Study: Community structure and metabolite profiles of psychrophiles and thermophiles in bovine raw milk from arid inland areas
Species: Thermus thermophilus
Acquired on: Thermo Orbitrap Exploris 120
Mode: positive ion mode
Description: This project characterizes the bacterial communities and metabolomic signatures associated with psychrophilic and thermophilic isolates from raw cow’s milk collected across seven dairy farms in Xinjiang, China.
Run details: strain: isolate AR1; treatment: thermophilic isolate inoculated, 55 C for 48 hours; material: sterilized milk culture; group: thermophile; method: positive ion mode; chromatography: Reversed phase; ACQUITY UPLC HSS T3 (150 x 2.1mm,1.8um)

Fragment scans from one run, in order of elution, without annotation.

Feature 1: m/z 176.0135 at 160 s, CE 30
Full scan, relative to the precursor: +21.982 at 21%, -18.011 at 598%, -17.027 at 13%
m/z 43.0022 = 3127 / 68.6863 = 2964 / 84.9378 = 3376 / 113.6439 = 2815 / 114.9715 = 10000.

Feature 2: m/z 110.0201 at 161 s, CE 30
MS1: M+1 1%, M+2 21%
m/z 42.0339 = 1605 / 77.9988 = 3259 / 86.0064 = 376 / 87.0040 = 10000 / 88.0042 = 1154 / 96.0094 = 359 / 97.0096 = 369.

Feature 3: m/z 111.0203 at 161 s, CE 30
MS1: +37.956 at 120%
m/z 42.0339 = 1941 / 77.9988 = 3428 / 78.9990 = 245 / 87.0041 = 10000 / 88.0043 = 3391 / 89.0019 = 831 / 96.0094 = 354 / 97.0096 = 872 / 98.0074 = 268.

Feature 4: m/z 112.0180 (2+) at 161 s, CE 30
m/z 70.9418 = 702 / 78.9990 = 585 / 79.4982 = 434 / 88.0042 = 10000 / 88.5029 = 1810 / 89.0020 = 6060 / 90.0008 = 410 / 90.5073 = 494 / 91.5049 = 449 / 97.0096 = 3057 / 98.0073 = 1932 / 99.5123 = 3208 / 100.0121 = 482 / 100.5100 = 1976 / 108.5177 = 291 / 115.9642 = 1012 / 116.9718 = 299 / 117.9601 = 562 / 133.9747 = 698 / 135.9704 = 444 / 138.9800 = 336 / 140.9762 = 275.

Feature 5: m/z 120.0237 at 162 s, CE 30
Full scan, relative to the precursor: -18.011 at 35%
m/z 73.0283 = 2687 / 97.0079 = 2947 / 120.0240 = 10000.

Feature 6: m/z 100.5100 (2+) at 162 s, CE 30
m/z 51.6721 = 1744 / 51.8250 = 1852 / 52.2244 = 1712 / 59.0604 = 6777 / 61.3527 = 1721 / 64.8738 = 1763 / 66.3313 = 1699 / 70.0126 = 1952 / 79.0178 = 10000 / 88.0047 = 3486 / 88.0229 = 2584.

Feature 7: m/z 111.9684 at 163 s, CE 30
m/z 42.0340 = 1895 / 70.9419 = 535 / 78.9989 = 836 / 79.9969 = 262 / 88.0043 = 10000 / 89.0020 = 4795 / 90.0007 = 410 / 97.0097 = 3127 / 98.0074 = 1700 / 111.9686 = 304.

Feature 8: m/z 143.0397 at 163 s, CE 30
m/z 49.9341 = 369 / 56.9424 = 1025 / 84.9600 = 457 / 97.0082 = 701 / 97.9690 = 1044 / 98.0607 = 1274 / 102.0133 = 1320 / 113.9636 = 3811 / 114.9654 = 922 / 117.9798 = 686 / 118.9674 = 575 / 120.0236 = 10000 / 125.0231 = 833 / 131.9742 = 443.

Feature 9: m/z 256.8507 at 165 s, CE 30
m/z 77.9652 = 4701 / 102.0915 = 6285 / 123.1167 = 10000 / 126.1312 = 5042 / 143.0945 = 6460 / 158.8914 = 4759 / 170.0690 = 4756 / 180.0849 = 4735.

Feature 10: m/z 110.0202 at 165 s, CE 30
m/z 42.0340 = 1755 / 68.9935 = 209 / 77.9988 = 4297 / 86.0066 = 362 / 87.0041 = 10000 / 88.0043 = 1359 / 96.0095 = 200 / 97.0097 = 262 / 98.0145 = 313 / 107.0198 = 295 / 110.0202 = 610.

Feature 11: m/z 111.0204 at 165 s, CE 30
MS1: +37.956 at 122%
m/z 42.0339 = 1897 / 77.9988 = 3311 / 87.0041 = 10000 / 88.0043 = 3088 / 89.0020 = 787 / 96.0095 = 444 / 97.0096 = 948 / 98.0072 = 271.

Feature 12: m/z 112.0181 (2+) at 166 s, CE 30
m/z 70.9420 = 721 / 78.9991 = 937 / 79.4983 = 328 / 79.9970 = 435 / 88.0043 = 10000 / 88.5030 = 1796 / 89.0020 = 5732 / 90.0007 = 349 / 90.5069 = 573 / 91.5048 = 316 / 97.0096 = 3525 / 98.0074 = 1991 / 99.5124 = 3308 / 100.0127 = 419 / 100.5101 = 1956 / 108.5180 = 396 / 115.9642 = 1122 / 117.9600 = 575 / 133.9749 = 845 / 135.9706 = 410 / 138.9810 = 480 / 140.9756 = 271.

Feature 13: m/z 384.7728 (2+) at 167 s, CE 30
m/z 97.9325 = 4463 / 102.0915 = 10000 / 109.2742 = 3887 / 111.6389 = 4866 / 193.6396 = 5000 / 334.7298 = 8193 / 384.7739 = 4224.

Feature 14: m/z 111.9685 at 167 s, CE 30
m/z 42.0340 = 2056 / 70.9421 = 686 / 78.9990 = 719 / 79.9970 = 380 / 88.0044 = 10000 / 89.0021 = 4929 / 90.0007 = 487 / 97.0097 = 3752 / 98.0073 = 1859 / 100.0125 = 385.

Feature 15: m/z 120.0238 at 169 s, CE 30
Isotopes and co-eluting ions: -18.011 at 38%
m/z 57.0341 = 2894 / 59.0611 = 2304 / 73.0844 = 3250 / 120.0241 = 10000.

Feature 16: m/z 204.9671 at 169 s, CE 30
m/z 46.5373 = 1531 / 49.3595 = 1892 / 70.6897 = 1670 / 78.6970 = 2522 / 144.2595 = 1926 / 149.0243 = 10000.

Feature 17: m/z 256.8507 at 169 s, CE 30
m/z 81.0697 = 6434 / 102.0917 = 10000 / 123.1172 = 9981 / 143.0948 = 9176 / 202.1076 = 8710.

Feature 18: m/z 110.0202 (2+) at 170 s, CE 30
m/z 77.9989 = 3628 / 86.0066 = 324 / 87.0042 = 10000 / 87.5055 = 598 / 88.0043 = 1120 / 89.5069 = 928 / 96.0096 = 388 / 97.0096 = 231 / 98.5122 = 1356 / 99.5124 = 385 / 113.9639 = 1959 / 131.9745 = 1006.

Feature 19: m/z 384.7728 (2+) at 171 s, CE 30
m/z 83.2337 = 1992 / 102.0912 = 10000 / 123.1170 = 3062 / 133.2493 = 2000 / 154.5274 = 2004 / 202.1085 = 3245 / 223.8634 = 2234 / 234.1800 = 2271 / 334.7286 = 5986 / 335.2314 = 2083 / 338.3828 = 2091 / 442.0966 = 2035 / 485.2896 = 3547 / 585.3799 = 3728 / 707.4553 = 2435.

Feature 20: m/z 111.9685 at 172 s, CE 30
m/z 42.0340 = 2155 / 70.9420 = 670 / 78.9989 = 1099 / 79.9967 = 509 / 88.0043 = 10000 / 89.0021 = 5054 / 90.0011 = 338 / 97.0097 = 3086 / 98.0075 = 1451 / 100.0113 = 432 / 111.9688 = 328.

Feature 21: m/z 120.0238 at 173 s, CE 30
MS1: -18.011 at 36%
m/z 40.9915 = 2908 / 51.4096 = 2826 / 53.4337 = 3286 / 53.6404 = 2972 / 89.5803 = 2776 / 120.0239 = 10000.

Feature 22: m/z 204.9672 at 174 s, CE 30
m/z 55.0420 = 2205 / 63.0380 = 1577 / 114.9714 = 2349 / 149.0234 = 10000.

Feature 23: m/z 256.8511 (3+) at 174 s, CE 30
m/z 81.0698 = 2996 / 102.0916 = 10000 / 106.9732 = 3518 / 118.4825 = 2805 / 123.1171 = 7774 / 143.0941 = 3741 / 164.6094 = 3057 / 193.1386 = 3963 / 194.7151 = 2985 / 202.1083 = 5707 / 302.1987 = 4435 / 315.8098 = 2949 / 534.6555 = 2956.

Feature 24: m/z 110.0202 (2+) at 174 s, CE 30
m/z 77.9989 = 3562 / 86.0065 = 342 / 87.0042 = 10000 / 87.5056 = 531 / 88.0043 = 1046 / 89.5069 = 962 / 96.0095 = 377 / 97.0097 = 242 / 98.5122 = 1420 / 99.5124 = 468 / 113.9639 = 2031 / 131.9745 = 919.

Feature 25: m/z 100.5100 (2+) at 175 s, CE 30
m/z 48.6429 = 1595 / 56.9789 = 1839 / 59.0604 = 10000 / 75.0883 = 1656 / 79.0181 = 6893 / 83.0495 = 2328 / 88.0232 = 1770 / 89.0028 = 2314.

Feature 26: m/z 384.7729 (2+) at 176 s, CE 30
m/z 102.0913 = 10000 / 123.1176 = 4548 / 184.1691 = 2058 / 202.1096 = 2654 / 215.1468 = 1539 / 234.1791 = 2083 / 334.7289 = 2407 / 343.6258 = 1490 / 384.7714 = 2223 / 585.3749 = 3135 / 609.2232 = 1655 / 659.8244 = 1902.

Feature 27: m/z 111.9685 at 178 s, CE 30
m/z 42.0340 = 2406 / 70.9420 = 536 / 78.9990 = 773 / 79.9969 = 208 / 88.0043 = 10000 / 89.0021 = 5000 / 90.0010 = 399 / 97.0097 = 2922 / 98.0074 = 1240 / 99.0062 = 201 / 100.0131 = 244 / 111.9687 = 229.

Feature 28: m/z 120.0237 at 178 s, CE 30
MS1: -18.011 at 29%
m/z 66.0985 = 2426 / 80.0284 = 2253 / 102.9808 = 2251 / 120.0242 = 10000.

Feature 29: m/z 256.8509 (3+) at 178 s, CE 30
m/z 102.0918 = 9666 / 123.1172 = 10000 / 143.0951 = 5271 / 162.0770 = 3004 / 169.1597 = 2511 / 193.1396 = 7678 / 202.1086 = 8659 / 237.9493 = 3241 / 302.1988 = 5013 / 399.3165 = 2547 / 423.6660 = 2837 / 577.2528 = 2675.

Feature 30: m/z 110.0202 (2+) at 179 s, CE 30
m/z 77.9988 = 3604 / 86.0065 = 362 / 87.0041 = 10000 / 87.5054 = 602 / 88.0043 = 1102 / 89.5068 = 975 / 96.0095 = 363 / 97.0096 = 250 / 98.5122 = 1412 / 99.5123 = 487 / 113.9639 = 1962 / 131.9744 = 1068.
